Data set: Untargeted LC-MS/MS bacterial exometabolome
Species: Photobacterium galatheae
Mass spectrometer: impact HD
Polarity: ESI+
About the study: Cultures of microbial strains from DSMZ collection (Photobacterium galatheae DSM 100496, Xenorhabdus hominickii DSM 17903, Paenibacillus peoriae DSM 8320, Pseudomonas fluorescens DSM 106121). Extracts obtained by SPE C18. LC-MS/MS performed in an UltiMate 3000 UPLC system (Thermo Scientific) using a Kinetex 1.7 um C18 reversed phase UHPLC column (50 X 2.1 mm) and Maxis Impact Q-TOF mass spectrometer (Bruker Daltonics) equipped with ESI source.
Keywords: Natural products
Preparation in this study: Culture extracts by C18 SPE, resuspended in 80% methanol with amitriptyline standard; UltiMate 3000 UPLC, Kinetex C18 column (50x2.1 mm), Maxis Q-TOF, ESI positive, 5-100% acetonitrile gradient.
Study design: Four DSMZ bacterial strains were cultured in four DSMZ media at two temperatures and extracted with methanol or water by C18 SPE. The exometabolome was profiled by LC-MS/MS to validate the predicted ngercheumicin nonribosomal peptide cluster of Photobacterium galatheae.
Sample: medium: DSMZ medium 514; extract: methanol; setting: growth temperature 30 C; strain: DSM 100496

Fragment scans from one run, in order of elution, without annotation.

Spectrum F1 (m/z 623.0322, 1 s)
Ion m/z: 289.9259; 291.9226; 331.9395; 351.9475; 393.9596; 413.9671; 415.9633; 455.9810; 457.9750; 475.9879; 477.9832; 478.9869; 540.0020; 541.0061; 558.0143; 623.0312
I: 44; 37; 91; 70; 168; 95; 111; 137; 53; 190; 304; 36; 849; 101; 254; 999

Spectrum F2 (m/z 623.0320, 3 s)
Ion m/z: 289.9252; 331.9400; 351.9478; 353.9420; 393.9607; 413.9689; 415.9635; 455.9817; 457.9765; 475.9875; 477.9831; 540.0030; 541.0053; 558.0145; 623.0318
I: 40; 70; 47; 45; 150; 71; 95; 107; 39; 151; 254; 740; 80; 257; 999

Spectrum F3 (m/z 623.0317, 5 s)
Ion m/z: 331.9389; 351.9485; 393.9615; 395.9565; 413.9684; 415.9651; 455.9806; 457.9793; 475.9865; 477.9835; 540.0034; 541.0044; 558.0143; 623.0324
I: 71; 53; 154; 38; 90; 109; 124; 40; 160; 278; 726; 86; 223; 999

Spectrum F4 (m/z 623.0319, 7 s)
Ion m/z: 289.9286; 331.9417; 351.9481; 393.9618; 413.9669; 415.9655; 455.9804; 457.9775; 475.9899; 477.9844; 478.9852; 540.0029; 541.0065; 558.0153; 559.0168; 623.0323
I: 46; 69; 51; 140; 103; 108; 119; 39; 128; 282; 37; 754; 92; 279; 39; 999

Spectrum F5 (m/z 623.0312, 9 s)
Ion m/z: 289.9257; 331.9412; 351.9459; 353.9436; 393.9608; 413.9691; 415.9643; 455.9813; 457.9753; 475.9878; 477.9830; 540.0030; 541.0043; 558.0145; 559.0190; 623.0323
I: 57; 100; 81; 40; 174; 121; 116; 148; 50; 161; 296; 831; 82; 262; 40; 999

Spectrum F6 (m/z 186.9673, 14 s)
Ion m/z: 84.9934; 100.9650; 101.9665; 102.9629; 104.9501; 112.9622; 118.9789; 119.9806; 120.9775; 136.9929; 137.9942; 138.9925; 141.0674; 143.9964; 161.0137; 162.0159; 169.0670
I: 76; 65; 134; 183; 999; 47; 147; 320; 316; 98; 265; 398; 51; 75; 62; 60; 62

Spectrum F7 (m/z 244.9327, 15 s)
Ion m/z: 70.0134; 80.9003; 82.8979; 98.0172; 100.9642; 102.9612; 104.9491; 110.9625; 118.9793; 119.9820; 120.9795; 136.9926; 137.9947; 138.9895; 139.0487; 140.0367; 141.9993; 144.9837; 155.0484; 157.0645; 160.9975; 162.0181; 162.0479; 163.0163; 164.8892; 167.0492; 179.0118; 181.0137; 185.0634; 226.1035; 227.0934
I: 51; 881; 172; 57; 282; 59; 570; 72; 750; 94; 93; 999; 230; 115; 175; 113; 130; 60; 97; 79; 155; 150; 54; 118; 231; 82; 424; 57; 337; 81; 56

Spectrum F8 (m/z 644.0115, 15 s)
Ion m/z: 80.9008; 104.9499; 140.0324; 158.9827; 162.0187; 164.8905; 171.0483; 176.0001; 186.9668; 191.0480; 220.8821; 229.0969; 244.9343; 246.9275; 246.9833; 248.9802; 254.9621; 261.0752; 262.9619; 268.9796; 269.9869; 278.8510; 304.8849; 317.9523; 328.9157; 328.9963; 329.9977; 330.0890; 331.0976; 340.0259; 344.9705; 388.0527; 412.1032; 621.1808; 642.2784; 644.0162
I: 168; 437; 257; 181; 527; 90; 84; 861; 999; 203; 124; 92; 711; 271; 323; 98; 112; 100; 357; 682; 132; 91; 82; 87; 151; 175; 81; 998; 122; 130; 152; 114; 249; 84; 123; 338

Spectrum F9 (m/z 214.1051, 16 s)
Ion m/z: 70.0139; 82.0174; 84.9923; 98.0159; 99.0201; 109.0347; 110.0193; 112.9936; 113.9998; 115.0459; 126.0639; 127.0486; 128.0519; 150.9362; 154.0643; 155.0486; 156.0512; 158.0494; 197.0759; 214.1048
I: 36; 15; 210; 361; 25; 15; 17; 97; 10; 11; 10; 539; 39; 13; 20; 999; 77; 14; 17; 82

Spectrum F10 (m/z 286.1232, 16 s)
Ion m/z: 70.0140; 71.0158; 83.9972; 86.0127; 109.0340; 110.0293; 114.0132; 115.0464; 116.0306; 127.0489; 128.0514; 130.0600; 131.0449; 132.0284; 133.0292; 138.0184; 140.0325; 141.0306; 144.0332; 154.0281; 155.0490; 156.0482; 158.0607; 167.0514; 175.0892; 181.0689; 184.0696; 193.0804; 208.0849; 209.0648; 221.0804; 227.0810; 229.0957; 261.0107; 269.0969; 270.0932
I: 697; 42; 34; 52; 18; 33; 23; 42; 99; 999; 81; 16; 16; 209; 27; 30; 53; 27; 43; 21; 240; 34; 36; 23; 24; 43; 25; 15; 21; 42; 22; 41; 206; 21; 42; 18

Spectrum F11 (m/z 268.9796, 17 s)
Ion m/z: 70.0135; 84.0320; 86.0122; 98.0132; 98.9318; 104.9497; 110.0303; 120.0424; 123.0180; 125.0338; 126.0540; 134.9589; 141.0302; 149.0375; 153.0332; 155.0471; 156.0431; 164.0873; 165.0705; 166.0728; 167.0522; 170.0365; 175.0898; 177.0354; 183.0847; 184.0875; 186.9698; 187.0282; 193.0765; 195.0492; 205.0434; 210.0987; 211.0833; 212.0868; 236.0814; 253.1129
I: 26; 19; 74; 18; 16; 313; 47; 43; 27; 29; 21; 17; 168; 23; 103; 32; 20; 26; 173; 23; 18; 24; 27; 19; 189; 33; 20; 22; 19; 64; 17; 58; 999; 82; 17; 19

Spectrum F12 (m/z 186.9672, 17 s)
Ion m/z: 84.0336; 84.9932; 86.0153; 87.0165; 96.0010; 96.0366; 100.9641; 101.9657; 102.9626; 104.9496; 111.0495; 111.9637; 112.0340; 112.9569; 112.9935; 114.0026; 118.9801; 119.9805; 120.9770; 121.9827; 136.9908; 137.9946; 138.9911; 141.0305; 141.0669; 162.0109; 169.0680; 180.0163; 185.0632
I: 248; 426; 89; 55; 70; 96; 132; 219; 203; 681; 91; 58; 98; 50; 192; 238; 204; 776; 999; 73; 203; 870; 884; 62; 92; 78; 160; 63; 78

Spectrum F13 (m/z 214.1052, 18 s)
Ion m/z: 70.0143; 82.0179; 84.9926; 85.9969; 98.0160; 99.0215; 109.0347; 110.0179; 112.9941; 114.0008; 115.0466; 116.0306; 125.0341; 127.0485; 128.0515; 132.9220; 150.9350; 154.0640; 155.0486; 156.0519; 172.0777; 197.0770; 214.1056
I: 37; 23; 221; 12; 384; 28; 16; 11; 80; 12; 11; 14; 16; 593; 52; 22; 52; 12; 999; 78; 13; 27; 55

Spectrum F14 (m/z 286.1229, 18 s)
Ion m/z: 70.0139; 71.0171; 83.9971; 86.0134; 98.9308; 110.0294; 114.0143; 115.0461; 116.0303; 116.9456; 126.0180; 127.0487; 128.0518; 130.0598; 132.0284; 134.9576; 144.0313; 155.0487; 156.0518; 158.0588; 175.0889; 181.0689; 183.0830; 184.0678; 193.0453; 209.0675; 221.0800; 225.0512; 226.0943; 227.0794; 229.0952; 230.0980; 241.1039; 252.0756; 268.1210; 269.0945
I: 667; 39; 40; 42; 20; 18; 17; 41; 67; 22; 26; 999; 66; 22; 203; 19; 51; 230; 17; 28; 41; 58; 17; 28; 17; 41; 25; 15; 17; 102; 217; 32; 16; 16; 16; 62

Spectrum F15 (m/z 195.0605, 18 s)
Ion m/z: 70.0131; 70.9062; 72.0304; 72.8870; 80.9963; 82.0047; 83.0134; 88.9228; 90.9018; 92.9989; 95.0154; 98.9316; 107.0179; 107.0301; 108.9165; 110.0298; 111.0331; 111.9441; 118.0452; 120.9999; 122.0321; 123.0363; 132.9219; 134.9606; 138.0320; 142.9167; 148.9379; 150.0329; 150.9355; 166.0293; 167.0614; 168.9473; 173.9537; 178.0316; 189.0110; 195.0598
I: 19; 31; 50; 46; 111; 291; 72; 20; 46; 84; 188; 25; 20; 18; 25; 999; 66; 17; 24; 35; 463; 46; 171; 19; 20; 27; 27; 99; 320; 39; 216; 44; 24; 68; 18; 155

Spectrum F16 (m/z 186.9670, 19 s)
Ion m/z: 67.9980; 70.0139; 71.9938; 80.9958; 82.0020; 84.0339; 84.9924; 86.0132; 94.0200; 95.0205; 97.0318; 100.9654; 101.9653; 102.9616; 110.0293; 111.0493; 112.0321; 112.9936; 114.0133; 115.0445; 118.9792; 119.9806; 120.9765; 124.0353; 125.9887; 135.0176; 136.9938; 137.9947; 138.9908; 139.0506; 140.0436; 140.9765; 141.0657; 157.0658; 169.0668; 185.0633
I: 126; 105; 61; 71; 73; 455; 365; 686; 197; 70; 99; 151; 269; 308; 107; 267; 81; 150; 197; 104; 244; 579; 791; 79; 60; 83; 443; 623; 999; 87; 77; 57; 94; 141; 250; 496

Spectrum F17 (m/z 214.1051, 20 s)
Ion m/z: 70.0140; 82.0161; 84.0334; 84.9922; 85.9953; 86.0119; 98.0160; 99.0206; 108.9157; 109.0356; 112.0451; 112.9937; 114.0009; 115.0442; 116.0291; 125.0329; 127.0486; 128.0517; 129.9558; 132.9218; 148.9389; 150.9348; 154.0652; 155.0485; 156.0513; 158.0536; 168.9480; 173.9556; 197.0757; 214.1047
I: 75; 18; 20; 259; 16; 11; 426; 23; 10; 18; 13; 98; 11; 17; 28; 47; 672; 43; 11; 50; 13; 131; 22; 999; 71; 13; 22; 11; 30; 92

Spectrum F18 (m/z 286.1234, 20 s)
Ion m/z: 70.0140; 71.0175; 83.9969; 84.0335; 86.0130; 86.0501; 98.0164; 98.9314; 110.0291; 112.0458; 115.0456; 116.0294; 116.9464; 126.0191; 127.0486; 128.0507; 129.0639; 132.0281; 134.9585; 143.0462; 144.0309; 152.0232; 154.0282; 155.0483; 156.0503; 158.0602; 175.0898; 181.0675; 184.0692; 209.0658; 211.0804; 218.9789; 227.0776; 229.0958; 268.1162; 269.1007
I: 786; 80; 72; 35; 70; 24; 30; 40; 42; 25; 58; 103; 24; 29; 999; 81; 22; 251; 34; 24; 56; 37; 35; 248; 22; 53; 84; 74; 37; 48; 26; 22; 66; 210; 27; 76

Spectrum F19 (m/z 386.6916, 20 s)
Ion m/z: 70.0141; 84.0335; 86.0132; 98.9311; 112.0464; 115.0471; 127.0479; 129.0647; 132.0282; 143.0467; 148.0253; 155.0486; 171.0462; 172.0773; 185.0622; 189.0598; 197.0754; 205.0552; 214.1062; 229.0956; 270.1361; 282.1370; 285.1392; 299.1631; 300.1028; 301.0558; 303.0881; 310.1358; 311.1378; 318.1156; 319.0661; 319.1192; 327.1633; 328.1571; 378.1797; 386.6922
I: 75; 999; 258; 58; 146; 77; 158; 237; 85; 169; 84; 134; 282; 70; 68; 67; 140; 90; 60; 135; 54; 100; 114; 95; 67; 78; 51; 372; 81; 571; 160; 95; 350; 92; 80; 178

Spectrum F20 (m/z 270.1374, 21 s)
Ion m/z: 70.0149; 84.0331; 86.0122; 98.0160; 110.0299; 114.0152; 120.0417; 123.0166; 134.9607; 139.0524; 141.0305; 142.0339; 148.9383; 153.0344; 155.0500; 165.0709; 166.0737; 170.0378; 175.0898; 183.0841; 184.0880; 192.0830; 193.0700; 195.0507; 210.0987; 210.9464; 211.0826; 212.0852; 221.0785; 236.0826; 270.1377
I: 21; 17; 59; 46; 27; 16; 29; 21; 13; 10; 230; 22; 12; 18; 16; 142; 14; 15; 12; 129; 14; 12; 34; 15; 56; 13; 999; 115; 11; 14; 119

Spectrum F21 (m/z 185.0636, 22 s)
Ion m/z: 67.9972; 70.0137; 71.9933; 84.0331; 86.0133; 87.0159; 94.0205; 95.0151; 96.0005; 96.0352; 97.0312; 98.0151; 100.9641; 102.9625; 110.0298; 111.0497; 112.0343; 114.0140; 115.0179; 118.9791; 119.9805; 120.9727; 125.0324; 136.9939; 137.0318; 138.9907; 139.0520; 140.0336; 140.9780; 141.0285; 157.0651; 168.0323; 170.0366; 180.9991; 183.0470; 185.0641
I: 216; 73; 142; 68; 999; 39; 237; 37; 60; 39; 38; 51; 56; 37; 39; 122; 58; 319; 28; 165; 33; 40; 55; 184; 34; 57; 55; 58; 47; 49; 209; 50; 65; 30; 49; 958

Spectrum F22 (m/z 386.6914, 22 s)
Ion m/z: 70.0142; 84.0333; 85.0371; 86.0137; 98.9316; 110.0299; 112.0452; 115.0465; 116.0300; 127.0479; 129.0647; 132.0282; 143.0461; 155.0489; 156.0464; 171.0466; 172.0789; 173.0626; 185.0626; 197.0774; 205.0554; 214.1043; 229.0943; 242.0902; 269.1164; 282.1376; 285.1388; 299.1648; 300.1033; 310.1349; 318.1158; 319.0688; 327.1647; 328.1461; 369.1758; 386.6913
I: 77; 999; 81; 248; 63; 101; 118; 67; 103; 176; 298; 63; 113; 200; 67; 214; 78; 73; 144; 103; 65; 57; 179; 65; 91; 117; 86; 108; 62; 291; 380; 108; 341; 64; 56; 89

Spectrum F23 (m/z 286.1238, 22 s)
Ion m/z: 70.0138; 83.9969; 86.0133; 86.0491; 98.9311; 110.0301; 112.0470; 115.0466; 116.0297; 124.0091; 125.0283; 127.0486; 132.0280; 132.0647; 137.0349; 140.0438; 141.0305; 145.0269; 152.0230; 153.0087; 153.0698; 155.0480; 157.0658; 158.0595; 173.0241; 175.0878; 181.0648; 197.0775; 219.0040; 221.0817; 227.0790; 229.0948; 232.1180; 243.0209; 247.0425; 271.1212
I: 999; 169; 365; 567; 121; 123; 293; 551; 325; 87; 80; 778; 447; 496; 84; 162; 91; 162; 778; 103; 78; 402; 290; 158; 135; 328; 108; 346; 103; 89; 93; 161; 232; 84; 137; 179

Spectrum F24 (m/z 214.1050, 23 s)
Ion m/z: 70.0146; 72.8867; 82.0171; 84.0321; 84.9929; 86.0492; 90.9009; 95.0158; 98.0154; 99.0471; 109.0325; 110.0290; 111.9440; 112.9939; 121.0250; 123.0480; 124.0277; 125.0326; 126.0362; 127.0486; 132.0648; 132.9221; 137.0358; 142.9172; 148.9367; 150.9350; 152.0475; 153.0315; 154.0340; 155.0485; 156.0517; 168.9485; 173.9547; 195.0488; 196.0525; 214.1012
I: 136; 26; 15; 39; 95; 46; 15; 13; 125; 13; 21; 27; 16; 29; 55; 12; 15; 999; 93; 215; 29; 181; 13; 39; 20; 285; 15; 54; 16; 477; 45; 51; 26; 96; 38; 22

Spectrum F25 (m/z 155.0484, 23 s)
Ion m/z: 67.9962; 69.0056; 70.0140; 71.0168; 72.8873; 78.9731; 80.0004; 81.0086; 82.0170; 83.0232; 84.9927; 85.9957; 90.9014; 97.0319; 98.0156; 99.0480; 100.0311; 100.9003; 108.9172; 109.0331; 110.0188; 112.0339; 112.9940; 114.0020; 115.0453; 125.0318; 127.0487; 128.0516; 132.9225; 136.0365; 138.0187; 150.9341; 153.0327; 155.0484
I: 8; 6; 514; 27; 11; 12; 19; 8; 360; 37; 128; 6; 11; 18; 44; 69; 6; 6; 13; 6; 36; 16; 7; 22; 25; 16; 349; 27; 11; 6; 19; 24; 33; 999

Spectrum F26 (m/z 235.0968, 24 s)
Ion m/z: 70.0141; 78.9719; 80.9971; 82.0043; 83.0127; 92.9998; 95.0153; 98.9311; 110.0299; 111.0333; 116.9460; 121.0000; 123.0162; 125.0327; 127.0481; 128.0106; 132.0070; 132.9207; 134.9595; 137.0346; 138.0302; 146.0253; 149.0370; 150.9355; 153.0329; 154.0406; 155.0484; 156.0505; 162.0709; 164.0867; 166.0289; 189.0850; 207.0979; 217.0844; 218.0674; 235.0970
I: 36; 26; 39; 87; 59; 45; 19; 26; 999; 52; 20; 36; 15; 15; 27; 14; 14; 20; 18; 25; 20; 131; 22; 28; 25; 68; 254; 24; 148; 35; 49; 13; 59; 83; 16; 506

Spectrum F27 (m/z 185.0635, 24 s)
Ion m/z: 67.9976; 70.0142; 71.9939; 82.0166; 83.9957; 84.0361; 86.0127; 94.0197; 96.0371; 98.0156; 98.9325; 100.0290; 109.0299; 111.0543; 112.0337; 114.0150; 116.9473; 118.9797; 119.0194; 119.9806; 120.9730; 121.0373; 125.0322; 136.0296; 136.9935; 137.0337; 137.9998; 138.9833; 139.0512; 141.9970; 150.0205; 152.9703; 154.0388; 157.0652; 181.0032; 185.0632
I: 360; 483; 162; 128; 57; 80; 999; 257; 60; 160; 69; 63; 84; 65; 70; 422; 122; 91; 76; 64; 61; 138; 171; 62; 118; 168; 96; 146; 230; 64; 65; 69; 98; 264; 68; 843

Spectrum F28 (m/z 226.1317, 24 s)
Ion m/z: 70.0142; 84.0334; 85.0361; 94.0194; 97.0321; 98.0157; 110.0282; 111.9857; 112.0352; 114.0149; 125.0324; 126.0358; 127.0475; 136.0757; 139.0507; 141.0674; 153.0319; 153.1057; 154.0403; 155.0437; 169.0666; 181.0668; 181.1048; 182.1082; 209.1035; 210.1064; 211.1116; 219.0041; 226.1306
I: 119; 140; 11; 10; 27; 42; 11; 11; 57; 13; 999; 67; 14; 42; 11; 13; 77; 11; 598; 46; 20; 12; 153; 21; 886; 107; 12; 11; 67

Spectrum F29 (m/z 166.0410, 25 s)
Ion m/z: 66.9780; 78.9766; 79.9756; 81.9917; 86.0137; 93.9957; 96.0108; 106.9834; 108.0021; 109.0106; 109.9935; 110.9977; 121.0119; 123.0281; 124.0117; 128.0074; 134.9933; 142.0270; 148.0272; 149.0118; 150.0153; 151.0166; 153.0079; 154.0053; 166.0417
I: 11; 21; 12; 24; 37; 87; 16; 39; 10; 15; 283; 19; 61; 14; 228; 136; 105; 28; 36; 999; 77; 10; 92; 14; 431

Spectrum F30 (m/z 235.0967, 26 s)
Ion m/z: 70.0143; 78.9726; 80.9967; 82.0048; 83.0128; 93.0003; 95.0157; 98.0154; 98.9312; 110.0298; 111.0322; 116.9452; 121.0003; 125.0340; 127.0486; 130.0259; 132.0071; 132.9208; 134.9608; 137.0358; 138.0278; 146.0260; 149.0370; 150.9357; 154.0403; 155.0484; 156.0522; 158.0272; 162.0704; 163.0730; 164.0874; 166.0295; 194.9748; 207.0985; 217.0837; 235.0964
I: 69; 62; 33; 94; 51; 48; 19; 19; 47; 999; 40; 42; 42; 21; 40; 23; 64; 24; 24; 20; 22; 108; 29; 42; 51; 528; 60; 21; 114; 16; 44; 46; 22; 58; 74; 432

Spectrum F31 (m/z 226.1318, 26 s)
Ion m/z: 70.0141; 84.0336; 94.0202; 95.0049; 97.0321; 98.0157; 99.0490; 110.0274; 112.0347; 125.0323; 126.0375; 127.0475; 136.0762; 138.0914; 139.0501; 141.0683; 153.0326; 154.0402; 155.0456; 163.0883; 164.0777; 167.0510; 169.0662; 175.0560; 181.1052; 182.1087; 183.1214; 191.0934; 192.0760; 209.1034; 210.1072; 211.1172; 219.0049; 226.1325
I: 118; 143; 18; 27; 31; 52; 11; 13; 59; 947; 74; 25; 54; 26; 20; 13; 72; 573; 60; 17; 22; 14; 15; 11; 157; 29; 17; 11; 11; 999; 113; 50; 18; 55

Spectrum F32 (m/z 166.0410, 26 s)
Ion m/z: 81.9927; 86.0138; 92.9677; 93.9945; 96.0114; 106.9810; 108.0033; 109.0362; 109.9933; 121.0111; 123.0270; 124.0114; 125.0116; 128.0074; 129.0109; 134.9936; 142.0256; 143.0271; 148.0042; 148.0264; 149.0115; 150.0140; 151.0147; 152.0006; 153.0067; 166.0411
I: 27; 19; 13; 177; 35; 40; 17; 13; 346; 62; 12; 121; 18; 192; 18; 109; 38; 13; 44; 28; 999; 57; 30; 17; 107; 307

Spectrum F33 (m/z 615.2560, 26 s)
Ion m/z: 70.0142; 110.0300; 127.0484; 128.0518; 145.0249; 155.0488; 156.0478; 157.0645; 171.0459; 173.0609; 189.0592; 190.0627; 198.0963; 213.0621; 229.0955; 242.0926; 244.1070; 270.0903; 286.1222; 299.1198; 300.1016; 327.1182; 373.1644; 385.1221; 442.1476; 488.1944; 521.2151; 577.7369; 586.7454; 587.2469; 587.7498; 606.2499; 606.7515; 612.3072; 613.2938; 615.2574
I: 180; 50; 977; 93; 133; 669; 92; 49; 78; 59; 671; 77; 64; 127; 390; 70; 94; 244; 173; 49; 137; 133; 56; 77; 97; 141; 62; 74; 382; 196; 82; 102; 81; 154; 221; 999

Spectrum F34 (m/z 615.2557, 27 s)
Ion m/z: 70.0140; 86.0133; 127.0485; 128.0514; 145.0259; 155.0483; 156.0477; 171.0453; 173.0610; 189.0594; 190.0638; 203.0751; 213.0622; 229.0943; 242.0936; 244.1066; 266.0916; 270.0895; 286.1217; 287.1198; 300.1044; 327.1187; 373.1602; 385.1268; 428.1721; 442.1454; 488.1897; 521.2129; 586.7455; 587.2432; 587.7516; 588.2414; 606.2521; 612.3071; 613.2924; 615.2565
I: 206; 73; 885; 96; 115; 626; 64; 100; 63; 766; 69; 55; 82; 305; 73; 132; 56; 210; 200; 58; 107; 112; 66; 85; 64; 103; 101; 62; 400; 207; 68; 58; 88; 190; 235; 999

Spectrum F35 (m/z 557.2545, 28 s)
Ion m/z: 70.0141; 86.0132; 127.0485; 128.0521; 129.0643; 132.0283; 145.0260; 155.0485; 156.0503; 171.0464; 173.0632; 229.0956; 230.0979; 268.1107; 270.0905; 271.0415; 272.1048; 286.1234; 289.0545; 325.1364; 327.1158; 329.1315; 381.1677; 382.1636; 385.1611; 398.1925; 403.1743; 408.1798; 424.1754; 426.1909; 427.1938; 498.2217; 500.2295; 539.2454; 555.2375; 557.2554
I: 142; 72; 999; 60; 92; 137; 84; 959; 90; 122; 59; 952; 133; 129; 123; 231; 174; 110; 402; 90; 71; 72; 65; 75; 57; 79; 62; 165; 92; 361; 65; 57; 97; 113; 246; 180

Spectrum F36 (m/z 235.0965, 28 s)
Ion m/z: 70.0141; 78.9729; 80.9964; 82.0051; 83.0127; 92.9991; 95.0149; 98.0177; 98.9313; 99.0474; 110.0301; 111.0323; 116.9459; 121.0006; 127.0490; 128.0115; 130.0272; 132.0081; 132.9216; 134.9594; 138.0300; 146.0240; 148.9362; 150.9350; 152.9744; 154.0399; 155.0480; 156.0507; 162.0701; 164.0867; 166.0296; 166.9518; 190.0686; 207.0986; 217.0840; 235.0966
I: 65; 119; 33; 118; 38; 30; 27; 36; 106; 31; 995; 60; 85; 36; 128; 41; 54; 51; 55; 56; 34; 102; 31; 117; 47; 61; 999; 94; 120; 27; 50; 30; 36; 71; 55; 403

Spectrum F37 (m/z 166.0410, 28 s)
Ion m/z: 66.9774; 74.9242; 80.9950; 86.0141; 93.9947; 106.9842; 107.0309; 109.0094; 109.0340; 109.9934; 118.0229; 120.0464; 121.0118; 123.0263; 124.0118; 125.0035; 125.0166; 128.0077; 134.0213; 134.9929; 136.0026; 137.0708; 142.0250; 146.0281; 148.0049; 148.0268; 149.0123; 150.0148; 151.0150; 153.0071; 166.0411
I: 30; 18; 22; 59; 79; 32; 18; 28; 39; 311; 17; 16; 76; 38; 261; 20; 38; 115; 17; 87; 17; 19; 55; 16; 45; 51; 999; 78; 29; 189; 344

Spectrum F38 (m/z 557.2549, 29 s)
Ion m/z: 70.0131; 86.0138; 127.0486; 128.0511; 132.0287; 145.0260; 155.0485; 156.0506; 171.0455; 224.0787; 229.0951; 230.0986; 250.0977; 252.0776; 268.1093; 270.0907; 271.0413; 272.1057; 286.1229; 289.0544; 321.1396; 325.1364; 327.1164; 329.1320; 378.1697; 382.1632; 398.1932; 403.1734; 408.1802; 424.1743; 426.1907; 427.1950; 500.2360; 539.2471; 555.2404; 557.2544
I: 114; 43; 814; 67; 150; 75; 672; 73; 95; 41; 999; 135; 42; 48; 77; 77; 54; 97; 107; 163; 65; 75; 87; 42; 43; 49; 57; 46; 102; 106; 270; 63; 44; 80; 225; 124

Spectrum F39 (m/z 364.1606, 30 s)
Ion m/z: 70.0134; 86.0134; 86.0495; 96.9851; 110.0300; 112.0464; 115.0461; 127.0468; 129.0626; 132.0294; 136.0265; 137.0300; 145.0241; 147.0246; 155.0474; 156.0439; 171.0472; 173.0247; 176.0513; 179.0501; 183.0500; 197.0762; 209.0658; 214.1042; 221.0782; 229.0962; 249.0785; 287.1333; 301.1479; 309.1478; 312.1153; 327.1661; 329.1446; 345.1805; 347.1538; 356.1907
I: 593; 284; 427; 267; 605; 370; 175; 216; 248; 368; 361; 309; 161; 153; 362; 624; 355; 169; 203; 241; 156; 315; 247; 295; 472; 519; 372; 206; 370; 188; 188; 196; 999; 326; 155; 260

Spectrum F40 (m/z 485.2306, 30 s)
Ion m/z: 70.0142; 84.0335; 86.0133; 110.0285; 127.0488; 128.0519; 129.0638; 139.0514; 155.0485; 156.0469; 157.0657; 159.0437; 167.0489; 171.0479; 176.9592; 185.0622; 187.0796; 188.0828; 189.0579; 194.0636; 194.9731; 212.9861; 214.0915; 224.0788; 226.0972; 229.0950; 242.0921; 244.1085; 281.1067; 287.0209; 289.0535; 299.1190; 328.0252; 428.2070; 467.2146; 485.2316
I: 327; 87; 154; 85; 878; 92; 311; 121; 918; 79; 88; 81; 83; 86; 92; 92; 999; 130; 94; 89; 140; 77; 89; 227; 85; 202; 151; 393; 249; 77; 87; 265; 91; 137; 95; 299
